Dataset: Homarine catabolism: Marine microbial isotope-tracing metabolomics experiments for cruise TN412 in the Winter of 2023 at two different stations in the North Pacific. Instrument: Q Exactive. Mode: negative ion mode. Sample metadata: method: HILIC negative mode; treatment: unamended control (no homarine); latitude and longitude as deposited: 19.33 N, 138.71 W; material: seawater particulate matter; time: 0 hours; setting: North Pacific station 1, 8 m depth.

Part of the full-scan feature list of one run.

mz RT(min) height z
96.976 0.27 3.4e4 -
377.983 0.29 8.4e4 -
417.976 0.29 3.7e4 -
311.169 0.32 3.6e4 -
157.086 0.33 4.7e4 -
283.630 0.35 4.9e4 -
214.081 0.36 1.7e5 -
99.044 0.36 4.6e4 -
771.743 0.38 1.0e5 -
61.027 0.38 9.1e4 -
825.728 0.38 5.1e4 -
613.298 0.39 7.2e4 -
212.018 0.39 5.4e4 -
339.905 0.41 7.2e4 -
312.012 0.42 9.8e4 -
89.023 0.44 5.4e4 -
168.049 0.44 5.3e4 -
185.976 0.47 9.7e4 -
91.029 0.49 5.7e4 -
111.019 0.50 4.2e4 -
214.081 0.52 1.9e5 -
124.001 0.52 1.4e5 -
239.140 0.52 7.7e4 -
61.115 0.53 2.3e5 -
101.023 0.53 5.0e4 -
211.277 0.55 4.5e4 -
99.044 0.56 5.9e4 -
440.887 0.56 5.6e4 -
238.128 0.61 4.7e4 -
473.283 0.63 6.4e4 -
129.055 0.63 4.5e4 -
652.791 0.64 4.6e4 -
281.249 0.64 3.6e4 -
87.008 0.67 5.0e4 -
417.976 0.69 4.5e4 -
283.630 0.69 4.1e4 -
78.918 0.69 3.1e4 -
206.163 0.70 4.4e4 -
61.036 0.72 9.8e4 -
250.037 0.72 4.1e4 -
148.025 0.73 4.0e4 -
171.138 0.75 4.0e4 -
167.960 0.77 5.2e4 -
114.935 0.80 1.0e5 -
80.916 0.81 5.2e4 -
116.933 0.81 4.4e4 -
227.057 0.81 4.4e4 -
82.960 0.81 3.7e4 -
129.055 0.83 4.1e4 -
654.788 0.83 3.3e4 -
170.996 0.84 4.7e4 -
91.021 0.86 2.1e5 -
300.980 0.87 1.4e5 -
91.029 0.87 6.2e4 -
228.070 0.87 3.9e4 -
95.979 0.89 5.1e4 -
239.113 0.89 2.8e4 -
96.008 0.90 3.5e4 -
135.970 0.92 6.7e4 -
151.039 0.92 3.2e4 -
101.023 0.94 4.5e4 -
61.017 0.95 1.3e5 -
212.876 0.95 4.1e4 -
61.027 0.97 6.6e4 -
107.035 0.97 5.4e4 -
78.918 1.00 3.4e4 -
283.629 1.01 4.6e4 -
61.004 1.03 8.9e4 -
348.888 1.03 3.3e4 -
115.003 1.05 3.6e4 -
238.128 1.06 5.1e4 -
61.002 1.08 1.7e5 -
61.027 1.08 7.1e4 -
103.998 1.08 3.3e4 -
738.758 1.09 6.0e4 -
212.016 1.09 4.5e4 -
82.040 1.09 3.9e4 -
96.987 1.11 1.3e5 -
148.025 1.11 4.1e4 -
221.155 1.11 3.4e4 -
91.021 1.17 1.8e5 -
101.980 1.17 4.8e4 -
94.992 1.17 4.0e4 -
109.040 1.19 6.0e4 -
171.102 1.19 2.8e4 -
738.759 1.20 5.7e4 -
227.038 1.20 3.8e4 -
82.960 1.20 3.4e4 -
96.976 1.22 2.9e4 -
61.002 1.25 1.3e5 -
116.933 1.27 4.5e4 -
190.943 1.27 3.0e4 -
348.388 1.28 4.5e4 -
170.027 1.28 3.3e4 -
101.988 1.28 2.3e4 -
212.877 1.30 3.5e4 -
239.113 1.30 2.9e4 -
298.943 1.31 1.8e5 -
426.968 1.31 6.9e4 -
115.039 1.31 5.9e4 -
429.073 1.31 4.8e4 -
311.169 1.33 4.7e4 -
103.998 1.33 3.6e4 -
297.153 1.34 4.5e4 -
351.045 1.36 2.3e5 -
72.008 1.36 4.6e4 -
283.629 1.36 4.2e4 -
164.964 1.36 4.0e4 -
401.871 1.38 4.5e4 -
205.159 1.39 1.9e5 -
315.064 1.39 9.4e4 -
265.148 1.39 8.5e4 -
365.061 1.39 7.4e4 -
301.048 1.41 1.7e5 -
771.741 1.41 4.9e4 -
473.283 1.41 4.3e4 -
484.851 1.41 3.8e4 -
61.027 1.42 8.8e4 -
272.019 1.42 7.6e4 -
78.918 1.42 3.3e4 -
287.032 1.44 1.0e5 -
146.024 1.44 5.2e4 -
111.019 1.44 3.8e4 -
309.171 1.45 1.1e5 -
387.170 1.45 8.5e4 -
353.010 1.45 8.4e4 -
239.129 1.45 4.6e4 -
238.128 1.45 4.3e4 -
206.046 1.47 1.0e5 -
371.078 1.47 5.4e4 -
237.036 1.50 1.7e5 -
227.201 1.50 1.1e5 -
256.236 1.51 1.5e5 -
248.080 1.51 9.0e4 -
211.277 1.51 6.8e4 -
61.036 1.53 1.0e5 -
185.154 1.53 9.1e4 -
148.112 1.53 6.8e4 -
221.154 1.53 5.2e4 -
269.212 1.53 5.1e4 -
241.145 1.53 3.6e4 -
72.008 1.55 3.4e4 -
141.000 1.56 1.6e5 -
212.132 1.56 9.2e4 -
212.877 1.56 8.0e4 -
632.794 1.56 5.9e4 -
227.092 1.56 4.6e4 -
401.088 1.58 1.0e5 -
61.027 1.58 9.1e4 -
283.638 1.58 7.2e4 -
559.815 1.58 6.0e4 -
95.979 1.58 4.6e4 -
203.013 1.58 3.9e4 -
329.128 1.59 8.5e4 -
187.133 1.59 7.8e4 -
283.629 1.59 4.9e4 -
189.942 1.59 4.4e4 -
227.025 1.61 4.7e4 -
238.127 1.61 4.2e4 -
449.203 1.62 4.5e4 -
212.017 1.64 7.2e4 -
473.283 1.64 5.2e4 -
484.851 1.64 3.5e4 -
173.118 1.65 1.5e5 -
288.998 1.65 8.1e4 -
157.011 1.65 5.5e4 -
206.163 1.65 4.7e4 -
225.113 1.67 8.2e4 -
165.040 1.67 7.1e4 -
173.005 1.67 4.9e4 -
250.037 1.67 4.4e4 -
167.960 1.67 2.9e4 -
272.922 1.68 6.4e4 -
172.142 1.68 4.4e4 -
313.145 1.68 4.0e4 -
89.042 1.71 7.1e4 -
89.023 1.71 6.1e4 -
225.007 1.71 5.8e4 -
199.043 1.71 5.5e4 -
274.049 1.71 4.6e4 -
80.916 1.73 3.7e4 -
241.072 1.74 5.3e4 -
119.049 1.74 5.3e4 -
199.097 1.74 4.7e4 -
221.082 1.74 4.6e4 -
103.998 1.74 4.6e4 -
177.091 1.77 1.0e5 -
718.762 1.77 9.0e4 -
129.055 1.77 4.2e4 -
311.187 1.79 7.0e4 -
271.086 1.79 6.7e4 -
159.102 1.79 6.6e4 -
173.022 1.79 6.1e4 -
151.039 1.79 5.3e4 -
505.192 1.79 3.9e4 -
223.097 1.79 3.8e4 -
61.998 1.80 1.2e5 -
117.018 1.80 4.3e4 -
96.976 1.80 3.0e4 -
179.034 1.82 1.1e5 -
160.084 1.82 5.8e4 -
101.980 1.83 5.5e4 -
163.076 1.83 3.6e4 -
214.968 1.87 2.2e5 -
216.965 1.87 1.0e5 -
197.082 1.87 6.1e4 -
115.075 1.91 1.6e5 -
165.019 1.91 8.7e4 -
185.118 1.91 4.6e4 -
375.166 1.91 3.5e4 -
167.877 1.93 8.4e4 -
159.007 1.93 8.2e4 -
61.004 1.93 7.7e4 -
383.881 1.94 2.2e5 -
390.848 1.94 2.1e5 -
61.017 1.94 1.4e5 -
604.851 1.94 1.2e5 -
394.844 1.94 7.6e4 -
169.877 1.94 7.4e4 -
72.008 1.94 4.6e4 -
318.718 1.94 3.8e4 -
381.882 1.96 2.1e5 -
320.717 1.96 1.1e5 -
135.044 1.96 1.0e5 -
322.715 1.96 8.5e4 -
579.811 1.96 7.4e4 -
107.035 1.96 7.1e4 -
324.713 1.96 6.9e4 -
311.751 1.96 6.6e4 -
109.040 1.96 6.5e4 -
91.029 1.96 6.0e4 -
665.780 1.96 5.1e4 -
484.851 1.96 3.4e4 -
107.049 1.96 2.4e4 -
180.840 1.97 1.9e5 -
178.839 1.97 1.5e5 -
606.851 1.99 1.3e5 -
61.027 1.99 7.6e4 -
401.871 1.99 4.7e4 -
189.942 1.99 3.2e4 -
242.176 2.00 2.2e5 -
185.027 2.00 1.5e5 -
61.036 2.00 1.0e5 -
212.018 2.00 5.7e4 -
87.008 2.00 5.2e4 -
227.016 2.00 4.8e4 -
158.016 2.00 3.8e4 -
329.125 2.02 7.8e4 -
239.113 2.02 3.0e4 -
145.086 2.03 1.1e5 -
112.985 2.05 9.7e4 -
212.877 2.05 5.2e4 -
157.011 2.05 4.7e4 -
148.025 2.06 3.4e4 -
61.027 2.09 8.2e4 -
227.092 2.09 7.0e4 -
107.035 2.11 5.6e4 -
221.154 2.11 4.7e4 -
116.933 2.11 4.5e4 -
78.918 2.11 2.9e4 -
179.034 2.12 6.9e4 -
214.081 2.14 2.3e5 -
193.108 2.14 1.2e5 -
224.985 2.15 2.0e5 -
61.003 2.15 1.1e5 -
401.871 2.15 3.9e4 -
95.975 2.15 2.9e4 -
300.182 2.17 1.5e5 -
105.055 2.17 8.7e4 -
82.960 2.17 4.8e4 -
206.950 2.17 4.6e4 -
83.024 2.18 1.5e5 -
199.007 2.18 1.2e5 -
171.102 2.18 1.1e5 -
154.087 2.18 7.5e4 -
94.992 2.18 3.4e4 -
137.023 2.20 1.3e5 -
129.055 2.20 9.8e4 -
146.024 2.20 7.1e4 -
71.013 2.20 4.8e4 -
111.019 2.20 4.6e4 -
283.119 2.22 1.1e5 -
375.130 2.22 9.1e4 -
180.033 2.22 4.8e4 -
92.021 2.23 1.3e5 -
93.000 2.23 8.9e4 -
225.161 2.23 7.7e4 -
61.004 2.23 5.6e4 -
311.169 2.23 4.2e4 -
96.008 2.23 3.5e4 -
349.202 2.23 3.3e4 -
141.000 2.25 1.3e5 -
283.629 2.25 4.8e4 -
183.102 2.25 3.8e4 -
169.086 2.25 3.6e4 -
107.049 2.25 3.3e4 -
360.240 2.26 4.2e4 -
305.124 2.28 1.3e5 -
163.039 2.28 6.9e4 -
213.043 2.29 1.9e5 -
157.086 2.29 1.3e5 -
171.066 2.29 5.5e4 -
261.135 2.31 1.0e5 -
143.070 2.31 8.1e4 -
151.039 2.31 6.0e4 -
122.071 2.31 5.9e4 -
173.118 2.31 5.7e4 -
431.244 2.31 5.3e4 -
123.987 2.31 2.7e4 -
87.008 2.31 2.5e4 -
199.061 2.32 1.2e5 -
199.105 2.32 7.5e4 -
98.955 2.34 8.8e4 -
139.006 2.35 6.0e4 -
207.102 2.35 4.9e4 -
148.025 2.35 3.1e4 -
214.080 2.37 2.0e5 -
579.811 2.37 4.0e4 -
89.023 2.38 5.7e4 -
233.103 2.38 5.5e4 -
72.008 2.38 4.1e4 -
61.027 2.41 7.4e4 -
227.003 2.41 3.1e4 -
115.003 2.43 3.4e4 -
61.036 2.44 9.5e4 -
559.815 2.44 8.9e4 -
94.992 2.44 6.8e4 -
145.970 2.44 3.1e4 -
401.370 2.46 2.6e4 -
283.629 2.48 4.1e4 -
96.976 2.48 3.4e4 -
82.040 2.51 3.6e4 -
665.779 2.51 3.2e4 -
94.029 2.52 5.8e4 -
116.933 2.52 2.7e4 -
62.012 2.55 5.0e4 -
157.011 2.57 3.5e4 -
209.045 2.58 1.0e5 -
265.130 2.58 5.5e4 -
228.070 2.58 3.3e4 -
88.039 2.60 8.5e4 -
101.980 2.60 5.7e4 -
72.008 2.60 5.0e4 -
61.027 2.61 9.0e4 -
61.010 2.61 4.2e4 -
91.029 2.63 4.7e4 -
115.003 2.63 2.6e4 -
106.040 2.66 2.4e5 -
61.115 2.66 2.0e5 -
164.899 2.66 5.0e4 -
117.018 2.66 2.9e4 -
718.761 2.67 5.1e4 -
71.013 2.67 4.2e4 -
162.902 2.71 6.8e4 -
95.975 2.71 4.9e4 -
283.629 2.74 4.5e4 -
401.370 2.74 3.8e4 -
145.970 2.74 3.5e4 -
84.008 2.77 8.7e4 -
377.983 2.78 5.4e4 -
272.923 2.78 3.4e4 -
80.916 2.80 4.0e4 -
284.268 2.83 1.1e5 -
718.762 2.83 7.3e4 -
143.070 2.83 2.8e4 -
154.998 2.84 3.8e4 -
117.091 2.86 9.6e4 -
107.035 2.87 1.2e5 -
82.040 2.87 7.7e4 -
239.113 2.87 2.8e4 -
221.155 2.89 3.8e4 -
238.127 2.89 3.5e4 -
87.008 2.90 4.5e4 -
114.935 2.92 1.1e5 -
123.901 2.92 4.4e4 -
109.010 2.92 3.7e4 -
116.933 2.94 6.1e4 -
114.935 2.97 1.3e5 -
171.102 2.97 4.0e4 -
339.904 2.98 1.2e5 -
311.169 3.00 4.4e4 -
95.024 3.00 4.2e4 -
72.008 3.00 3.9e4 -
117.055 3.00 2.5e4 -
250.036 3.01 4.8e4 -
124.001 3.01 3.9e4 -
560.876 3.01 3.3e4 -
132.056 3.03 4.7e4 -
61.017 3.06 1.4e5 -
212.018 3.06 5.8e4 -
484.851 3.06 4.3e4 -
96.008 3.07 4.2e4 -
152.986 3.07 3.6e4 -
141.000 3.10 1.3e5 -
228.070 3.10 4.0e4 -
325.185 3.10 3.8e4 -
125.035 3.12 8.6e4 -
214.081 3.13 1.9e5 -
235.121 3.15 1.1e5 -
211.277 3.16 4.8e4 -
